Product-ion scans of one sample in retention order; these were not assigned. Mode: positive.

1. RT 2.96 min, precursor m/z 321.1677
90.109 11
132.084 11
147.116 10
162.973 100
163.980 19
179.122 11
180.981 21
189.061 10
201.109 11
203.998 14
206.196 10
240.989 67
241.086 11
242.984 15
245.048 10
253.120 11
255.093 11
257.065 10
291.117 10
305.143 12
319.149 16
319.193 11

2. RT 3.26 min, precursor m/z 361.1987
109.066 23
119.082 25
129.073 26
152.984 22
154.124 23
163.078 22
170.077 22
199.143 26
207.071 22
210.101 22
212.148 23
242.243 22
251.106 25
270.085 23
293.216 23
311.135 22
313.255 33
339.060 26
344.236 24
359.187 25
359.245 38
361.200 100

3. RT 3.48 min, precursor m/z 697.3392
292.055 9
299.189 8
323.123 11
343.088 9
398.669 10
410.199 10
447.118 8
467.670 10
489.137 8
508.350 8
509.257 10
513.659 10
514.223 8
527.151 9
535.289 18
538.304 10
548.133 9
601.604 10
631.809 8
640.120 11
679.136 11
697.340 100

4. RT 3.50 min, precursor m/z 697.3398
136.073 9
331.048 9
339.088 8
351.659 11
354.276 9
363.206 9
399.189 8
413.199 8
429.155 9
473.231 9
535.287 10
537.291 10
553.260 9
569.186 9
577.114 9
589.660 8
612.853 8
613.716 9
631.388 8
694.422 8
695.041 8
697.338 100

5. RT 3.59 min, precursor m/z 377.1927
133.028 3
146.971 3
162.024 4
183.000 3
194.121 4
201.126 3
229.077 3
243.040 3
277.176 5
291.080 3
293.216 3
315.188 4
317.237 3
322.087 3
329.136 4
331.230 5
342.156 3
357.152 4
359.185 3
374.268 5
375.213 11
377.194 100

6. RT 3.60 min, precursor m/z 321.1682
139.113 8
145.064 10
145.105 9
151.053 9
157.924 11
161.099 9
162.974 100
171.051 8
171.140 9
173.100 9
180.985 26
189.159 9
202.095 9
204.118 9
236.088 9
240.987 31
243.099 8
259.001 8
286.777 8
290.187 9
317.914 9
321.167 40

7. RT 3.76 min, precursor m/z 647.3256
124.991 7
193.083 6
206.062 6
234.126 7
245.238 6
267.156 6
281.069 6
340.112 10
342.204 7
345.152 7
345.233 6
368.108 9
437.150 8
500.105 7
528.226 6
566.228 6
567.209 12
569.237 10
573.228 10
630.724 7
630.799 6
647.328 100

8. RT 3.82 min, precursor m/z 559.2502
96.090 8
161.098 8
228.978 8
233.125 8
251.195 8
271.989 8
273.007 10
313.145 7
316.928 8
345.166 7
383.653 9
402.975 7
425.938 8
468.255 8
479.205 8
485.194 9
509.445 7
519.249 7
526.174 8
550.824 8
557.317 10
559.253 100

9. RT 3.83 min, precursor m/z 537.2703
219.062 5
270.979 4
279.746 6
305.115 4
311.256 48
312.257 16
323.653 5
332.093 4
351.664 5
373.316 4
394.148 4
397.291 5
399.030 4
419.143 4
449.278 4
455.701 4
470.204 4
486.219 5
499.389 4
516.381 5
518.297 5
537.272 100

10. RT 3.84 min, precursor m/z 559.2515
176.960 6
184.073 6
202.093 5
205.014 5
214.981 6
219.100 6
230.156 7
231.905 6
252.975 7
270.988 12
289.127 6
317.173 6
421.240 6
428.674 7
479.247 6
519.136 9
520.206 6
522.169 6
525.307 6
526.727 6
557.294 7
559.252 100

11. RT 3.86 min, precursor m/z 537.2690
159.127 3
172.983 3
175.102 3
211.060 3
232.997 3
267.213 3
311.254 48
312.260 17
313.273 3
332.869 3
371.699 3
390.199 3
392.123 3
420.138 3
428.381 3
437.189 3
462.169 3
499.136 3
505.715 3
534.293 4
535.268 3
537.271 100

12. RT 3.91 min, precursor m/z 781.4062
282.972 12
348.256 9
370.203 9
385.249 8
390.233 10
413.259 14
437.192 62
438.195 35
439.196 14
453.166 15
493.211 19
517.214 8
537.265 10
553.234 100
554.238 53
556.238 15
559.250 30
571.242 24
572.249 9
734.237 9
759.807 10
781.409 24

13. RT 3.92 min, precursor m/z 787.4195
373.196 5
379.257 6
380.277 4
437.190 17
438.189 8
439.199 5
555.231 6
559.251 100
560.255 21
561.260 8
562.260 5
717.220 5

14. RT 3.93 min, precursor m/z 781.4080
228.951 7
264.974 9
273.152 5
300.988 8
327.224 12
328.222 7
345.228 7
348.082 9
412.859 6
413.193 11
437.196 7
451.196 7
493.216 10
553.233 100
554.240 30
555.241 10
556.241 6
557.230 7
559.250 19
571.247 30
572.246 10
781.397 14

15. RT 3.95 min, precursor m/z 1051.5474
194.015 4
249.003 7
311.050 4
311.255 47
311.297 7
312.257 11
312.304 4
313.256 4
349.148 4
441.304 4
503.207 4
505.334 4
536.232 4
536.958 4
537.269 100
537.367 5
538.274 52
538.456 4
539.277 12
539.360 4
566.180 4
676.379 5

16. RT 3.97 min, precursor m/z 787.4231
117.070 10
220.880 9
221.054 11
230.120 9
264.971 10
275.198 10
289.269 10
325.101 13
343.172 10
355.199 11
388.164 10
413.207 11
437.191 19
489.124 9
515.292 11
553.231 13
559.255 100
560.252 14
561.248 12
568.123 10
569.215 10
707.378 10

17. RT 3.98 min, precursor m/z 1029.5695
118.877 7
151.001 8
197.233 8
229.110 8
271.273 7
274.343 7
289.273 100
290.276 17
291.276 10
312.272 8
514.073 6
515.282 30
516.292 16
519.323 6
529.612 7
536.219 7
537.281 7
538.285 6
559.249 14
675.359 7
769.255 7
961.425 7

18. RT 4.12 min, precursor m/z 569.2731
149.131 7
166.088 7
184.075 7
205.034 9
211.129 8
235.201 10
251.126 9
269.232 7
329.276 8
355.115 10
364.250 8
433.139 7
481.225 13
509.252 19
510.258 10
526.252 7
541.280 12
548.124 8
549.205 8
551.274 8
553.191 8
569.273 100

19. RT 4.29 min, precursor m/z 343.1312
105.055 9
150.923 10
171.080 9
188.082 9
194.007 10
217.090 11
223.113 9
239.116 11
241.086 9
244.099 10
260.112 8
263.163 8
275.132 11
282.120 17
289.750 11
298.120 11
302.168 14
310.240 11
311.249 9
312.118 10
340.283 12
343.130 100

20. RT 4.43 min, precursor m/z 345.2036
114.022 9
162.978 8
169.105 10
210.104 11
223.098 14
239.094 10
239.125 9
245.123 9
259.113 9
263.179 9
268.121 26
269.124 8
276.113 8
291.114 8
291.138 9
324.707 8
339.210 8
340.652 8
343.133 60
343.189 9
343.239 10
345.203 100

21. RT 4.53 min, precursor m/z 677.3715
191.055 4
250.103 4
273.886 4
325.238 4
340.131 4
359.235 4
413.657 5
439.696 4
487.287 4
487.669 4
515.319 18
515.759 4
516.321 10
548.161 4
599.050 4
600.288 5
608.296 4
645.783 4
674.287 6
674.462 4
675.295 4
677.373 100

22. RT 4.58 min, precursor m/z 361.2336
105.997 7
134.982 5
135.114 5
140.072 5
154.937 5
163.067 5
170.983 5
177.101 6
198.143 6
208.118 6
305.174 7
314.192 5
315.135 8
316.238 6
317.141 5
323.115 7
341.197 7
359.183 9
359.216 12
359.250 8
359.707 5
361.235 100

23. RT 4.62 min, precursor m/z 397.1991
134.980 8
140.141 28
163.973 8
175.075 8
177.003 7
190.094 9
201.028 8
219.136 8
229.068 8
236.979 10
300.782 8
313.047 9
326.240 7
343.184 8
347.248 10
357.085 8
357.151 33
366.354 8
394.222 8
395.229 15
395.413 39
397.200 100

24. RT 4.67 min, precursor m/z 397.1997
100.025 6
153.127 5
165.165 5
210.098 4
213.088 4
240.129 5
266.077 6
268.264 7
294.113 5
295.018 5
320.660 5
331.226 5
342.204 5
343.102 4
357.146 28
358.149 7
375.164 5
394.270 5
395.241 8
395.326 4
395.410 17
397.201 100

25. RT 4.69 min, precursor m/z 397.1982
140.138 5
179.191 5
256.277 5
264.249 6
268.263 7
283.294 5
298.096 5
319.190 4
320.678 5
324.664 5
335.124 6
347.173 5
349.655 5
353.177 5
357.021 6
357.145 26
358.148 16
377.817 7
381.232 5
395.219 7
395.408 18
397.201 100

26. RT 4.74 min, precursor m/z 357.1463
105.068 5
111.112 4
118.078 4
142.043 4
180.983 4
246.062 4
249.096 4
257.106 4
270.805 4
276.791 4
279.149 5
283.222 4
311.197 4
313.188 10
315.177 6
325.087 4
331.192 7
332.201 5
337.109 5
339.056 4
355.279 4
357.147 100

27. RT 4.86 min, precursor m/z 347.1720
110.976 2
112.987 2
131.000 3
133.065 2
145.074 2
147.032 2
156.037 3
158.997 2
182.029 2
189.006 2
203.024 4
219.049 2
227.028 2
229.053 2
266.145 5
266.762 2
295.192 2
318.088 2
324.810 2
338.164 3
345.202 16
347.173 100

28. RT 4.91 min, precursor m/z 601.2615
156.977 3
198.961 3
213.184 3
249.162 3
260.153 3
261.113 3
270.987 10
297.831 3
335.076 3
345.026 3
359.155 3
412.467 3
461.321 3
479.244 3
482.089 3
500.683 3
517.119 3
520.128 3
523.552 3
599.238 4
599.543 4
601.262 100

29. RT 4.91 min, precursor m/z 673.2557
164.994 21
182.996 24
222.133 21
247.966 23
264.965 59
266.142 22
282.978 34
313.267 30
325.101 21
332.284 71
347.175 36
359.145 33
467.222 22
473.212 23
514.308 21
515.319 88
516.318 46
534.326 21
559.292 24
595.243 100
596.241 47
597.241 25

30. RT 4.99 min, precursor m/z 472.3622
176.954 9
236.149 28
237.148 12
351.132 10
352.137 15
369.140 44
387.151 17
388.153 9
392.159 10
398.184 8
405.166 11
410.167 19
411.177 9
428.175 13
429.145 9
432.214 27
447.151 10
450.223 14
454.346 17
463.718 8
466.160 7
472.362 100

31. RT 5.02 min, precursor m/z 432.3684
119.084 9
138.021 10
156.028 9
175.109 8
195.991 10
220.023 7
238.079 7
255.974 7
283.078 9
317.141 9
350.894 10
351.132 17
356.110 8
358.149 9
369.141 14
370.149 9
387.148 21
388.207 9
391.154 7
392.154 11
429.262 9
432.366 100

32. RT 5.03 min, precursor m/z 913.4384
187.068 9
202.098 9
244.967 10
264.097 9
270.983 16
313.268 14
410.238 12
441.224 12
537.233 13
549.242 10
549.312 12
573.086 11
580.282 10
597.263 9
601.261 100
602.264 27
603.271 14
609.419 9
637.519 11
649.255 11
838.934 10
913.441 10

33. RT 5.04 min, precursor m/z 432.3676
138.019 3
144.100 3
156.031 6
247.121 3
267.982 3
283.014 3
296.880 3
303.941 4
338.685 3
345.003 3
350.078 3
351.128 5
369.137 12
371.134 3
372.147 3
387.152 8
406.160 5
421.713 4
429.171 3
429.241 4
430.492 3
432.368 100

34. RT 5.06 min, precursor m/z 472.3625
104.106 10
144.105 17
156.041 9
236.151 36
238.144 9
327.225 10
351.134 26
357.133 13
368.333 10
369.139 31
371.123 11
387.146 32
392.159 14
394.258 10
394.475 10
405.158 17
410.164 12
428.188 15
429.135 10
447.096 9
465.177 10
472.363 100

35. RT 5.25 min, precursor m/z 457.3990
121.068 4
141.039 4
158.082 4
236.152 6
246.099 5
282.188 4
300.782 4
310.019 4
313.275 6
322.173 4
334.090 5
343.197 4
359.258 4
380.317 10
382.154 4
398.323 8
406.415 4
416.069 4
441.315 5
442.331 6
454.288 8
457.401 100

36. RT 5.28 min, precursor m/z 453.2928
121.106 8
126.014 7
130.149 7
174.034 6
189.965 6
252.959 6
292.712 9
301.127 7
328.104 6
347.173 6
373.131 7
375.110 6
379.144 6
385.175 6
391.257 7
401.196 7
405.156 10
407.077 9
422.012 6
450.288 7
451.281 7
453.293 100

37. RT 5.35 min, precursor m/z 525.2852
171.961 8
184.070 12
185.097 9
237.159 10
271.162 9
346.213 8
383.162 10
416.767 8
435.255 8
436.285 9
437.234 16
439.846 8
441.354 8
445.692 8
477.266 8
495.292 10
496.243 13
505.209 8
507.269 16
508.272 11
508.754 11
525.286 100

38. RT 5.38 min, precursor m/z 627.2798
136.938 13
263.147 11
266.255 11
391.185 10
465.222 15
466.227 15
467.239 24
492.258 14
495.268 15
509.786 13
533.252 22
536.241 13
537.250 11
538.258 33
539.263 53
540.258 18
565.281 13
566.279 13
586.764 12
591.262 11
610.274 12
627.280 100

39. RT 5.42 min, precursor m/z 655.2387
376.256 8
490.204 7
497.231 11
523.199 12
525.211 12
536.202 6
539.234 16
540.234 13
553.210 11
554.232 6
568.225 8
569.234 21
573.417 6
592.219 6
611.258 8
613.215 8
637.132 7
652.171 6
652.253 9
653.159 19
653.233 12
655.241 100

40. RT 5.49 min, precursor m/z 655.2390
495.229 3
497.214 2
506.189 2
509.220 2
510.222 3
523.198 6
525.207 3
533.214 3
536.201 2
539.225 7
540.235 6
551.231 4
552.229 3
553.207 6
554.205 2
568.230 11
569.231 6
595.212 2
596.223 3
653.158 2
653.221 7
655.238 100

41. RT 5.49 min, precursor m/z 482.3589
104.107 13
123.115 4
124.999 5
147.010 5
184.071 21
185.083 4
247.060 9
249.051 5
313.272 88
314.278 14
324.978 5
341.000 5
355.168 6
393.300 8
404.166 5
406.213 4
425.112 5
449.270 5
451.724 5
458.325 5
480.367 23
482.362 100

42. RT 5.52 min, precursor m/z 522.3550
104.106 18
105.108 6
184.076 34
236.148 6
286.089 7
305.991 8
311.260 6
364.209 7
365.144 10
384.163 7
393.132 8
442.135 7
449.240 6
459.088 6
461.169 9
463.269 7
498.472 8
504.367 11
504.770 8
505.368 6
520.374 9
522.356 100

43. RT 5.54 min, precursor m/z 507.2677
104.106 5
173.121 5
195.002 11
197.152 5
213.044 6
237.119 5
286.076 6
313.276 8
314.280 5
321.119 6
378.725 5
415.215 6
421.084 5
445.266 10
446.270 7
462.176 6
504.344 33
504.498 5
505.344 19
505.403 5
505.723 6
507.269 100

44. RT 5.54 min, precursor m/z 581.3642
95.084 8
153.131 11
165.162 10
167.143 8
190.994 9
200.894 11
265.251 13
283.260 8
328.237 8
339.292 13
353.267 13
354.033 8
357.295 15
371.159 10
491.266 10
502.122 8
523.232 8
548.351 9
565.290 11
579.271 11
579.285 12
581.363 100

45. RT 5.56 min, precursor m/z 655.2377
137.129 8
163.062 13
163.146 8
371.164 16
406.238 9
439.879 9
496.241 9
503.222 8
523.198 14
524.200 9
530.189 9
537.226 10
539.232 10
551.187 14
552.183 11
553.214 9
554.198 9
566.207 15
569.228 15
595.220 14
653.222 45
655.241 100

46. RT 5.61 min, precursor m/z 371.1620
99.048 4
151.106 4
196.178 4
212.154 4
217.125 5
243.114 6
244.139 4
258.285 4
283.168 4
284.093 5
289.127 4
290.279 4
292.187 4
293.134 5
294.919 4
327.202 26
330.184 4
341.221 4
343.670 5
345.214 6
356.704 4
371.164 100

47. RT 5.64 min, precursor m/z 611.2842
295.110 6
317.180 6
354.681 7
457.185 6
462.245 7
465.226 10
466.227 8
480.256 7
493.257 7
494.262 9
506.221 6
508.271 8
523.241 10
531.726 11
537.257 9
538.253 17
539.270 14
567.297 15
591.247 6
593.290 6
609.208 6
611.284 100

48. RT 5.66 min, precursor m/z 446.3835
168.109 5
326.053 6
365.147 27
366.150 8
371.164 7
371.395 5
377.735 5
383.151 16
386.034 5
401.171 20
401.686 6
405.211 6
407.176 9
419.172 6
423.215 8
424.182 7
425.184 7
426.891 6
431.232 6
442.193 10
443.193 5
446.385 100

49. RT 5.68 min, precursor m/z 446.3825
188.954 3
211.968 3
217.122 3
282.901 3
321.027 3
341.177 3
346.194 3
365.145 9
371.161 6
379.156 3
383.160 13
394.674 3
401.170 7
405.187 4
407.672 3
419.179 10
420.183 3
424.185 3
425.235 3
429.267 3
442.193 6
446.385 100

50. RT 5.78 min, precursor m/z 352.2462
165.178 6
177.024 4
184.075 5
205.125 5
211.236 6
230.888 6
237.110 5
253.114 5
259.101 5
273.178 8
275.163 6
305.199 4
323.191 6
323.234 6
337.204 5
345.007 5
349.233 5
349.275 5
350.189 5
350.239 9
350.369 4
352.246 100

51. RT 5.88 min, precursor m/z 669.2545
340.167 5
509.212 7
519.194 5
520.211 6
523.194 22
524.202 7
525.214 7
533.220 8
539.227 16
540.238 8
551.228 18
553.206 13
554.215 7
568.233 33
569.229 15
570.239 6
580.202 5
595.237 11
625.267 7
651.228 5
654.235 5
669.255 100

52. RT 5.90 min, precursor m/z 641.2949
466.235 6
475.193 5
492.258 6
494.259 5
523.230 5
531.227 9
533.251 24
534.257 7
536.238 10
537.242 9
538.256 30
539.263 23
540.265 8
553.153 5
579.291 5
597.305 5
605.277 7
606.280 7
623.290 11
624.289 6
638.449 5
641.296 100

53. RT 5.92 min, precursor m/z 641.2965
245.117 3
266.051 3
421.243 5
465.230 5
469.199 3
495.274 3
524.237 3
533.251 12
534.267 7
536.240 7
537.253 4
538.261 7
539.267 15
540.267 6
541.274 4
552.266 3
597.308 3
605.273 9
606.273 3
623.286 6
624.294 5
641.297 100

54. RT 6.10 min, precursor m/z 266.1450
91.039 7
109.027 6
109.064 9
115.076 7
135.049 7
147.034 8
151.148 7
155.860 8
156.033 11
159.979 8
161.076 7
177.003 7
179.002 7
191.176 8
220.957 7
227.022 7
227.084 7
235.208 8
249.062 8
249.150 10
264.243 7
266.146 100

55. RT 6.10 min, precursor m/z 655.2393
133.104 11
161.136 14
311.212 11
345.200 12
351.044 16
463.218 12
475.289 11
509.223 30
510.228 20
519.198 14
520.203 15
531.280 14
539.224 15
553.199 13
568.230 78
569.241 20
571.245 15
581.211 17
596.752 12
647.767 12
653.244 16
655.239 100

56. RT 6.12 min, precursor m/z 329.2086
95.088 7
109.099 8
113.138 7
123.116 9
167.071 7
209.109 13
216.088 6
223.133 8
229.092 6
230.090 12
239.238 51
243.080 7
245.120 8
257.246 11
260.106 19
261.108 8
276.120 12
283.126 16
290.211 7
313.274 62
327.248 8
329.209 100

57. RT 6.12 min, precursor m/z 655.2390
158.996 10
232.945 6
329.217 6
350.239 5
390.060 6
465.224 9
509.220 9
518.183 9
519.199 19
523.239 6
540.263 7
551.224 7
554.211 9
568.231 46
569.232 27
574.593 6
577.297 14
581.197 11
581.241 7
595.211 7
595.270 6
655.240 100

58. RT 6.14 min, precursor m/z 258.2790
101.947 7
109.097 5
131.089 6
134.949 6
135.111 5
142.029 7
144.090 7
150.059 7
159.119 7
164.963 6
173.142 7
173.971 7
179.960 7
197.141 6
203.010 8
220.123 9
224.202 7
234.073 6
239.195 8
240.181 6
256.268 6
258.279 100

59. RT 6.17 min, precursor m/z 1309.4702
129.091 7
226.951 7
285.091 8
496.192 7
515.323 6
538.239 6
548.319 8
550.190 6
566.223 7
568.229 10
569.225 9
601.189 6
648.253 8
655.240 100
656.247 41
657.250 19
659.540 7
659.811 6
822.490 6
1165.531 8
1234.019 7
1248.989 8

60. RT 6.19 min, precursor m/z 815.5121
200.948 5
233.027 6
264.077 6
368.077 6
384.698 6
405.256 7
443.380 6
467.299 8
515.306 6
521.482 7
533.126 6
649.550 6
655.498 7
690.719 6
703.144 6
725.655 7
739.433 7
756.053 6
784.721 6
803.299 10
805.874 8
815.512 100

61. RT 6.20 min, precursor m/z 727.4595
136.917 9
137.019 9
150.908 10
184.102 11
257.080 8
287.154 10
302.174 8
328.194 8
453.159 8
475.179 8
526.155 10
551.263 8
563.385 8
570.070 10
570.954 8
575.003 8
658.359 8
678.166 9
697.398 10
708.278 11
724.267 10
727.457 100

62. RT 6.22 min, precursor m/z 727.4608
143.105 9
151.106 7
184.070 7
215.091 8
241.067 8
287.150 8
288.924 7
301.182 8
314.100 9
327.196 8
335.127 7
344.120 8
361.191 9
379.342 8
412.220 8
417.164 7
440.396 9
554.478 8
657.899 8
720.891 8
723.506 12
727.460 100

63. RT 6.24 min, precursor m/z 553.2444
202.993 8
227.132 8
233.036 7
277.116 9
293.185 7
313.283 8
385.686 7
406.182 7
409.242 9
410.058 11
453.234 8
465.192 18
481.254 9
515.311 7
515.487 8
525.195 8
525.248 14
526.253 15
551.239 12
551.253 7
551.359 33
553.242 100

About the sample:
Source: Cyanobacteria
Instrument: maXis
Preparation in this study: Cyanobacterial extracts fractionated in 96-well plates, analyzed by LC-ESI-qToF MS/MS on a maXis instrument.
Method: LC-ESI-qToF MS/MS, maXis
Project: Cyanobacteria
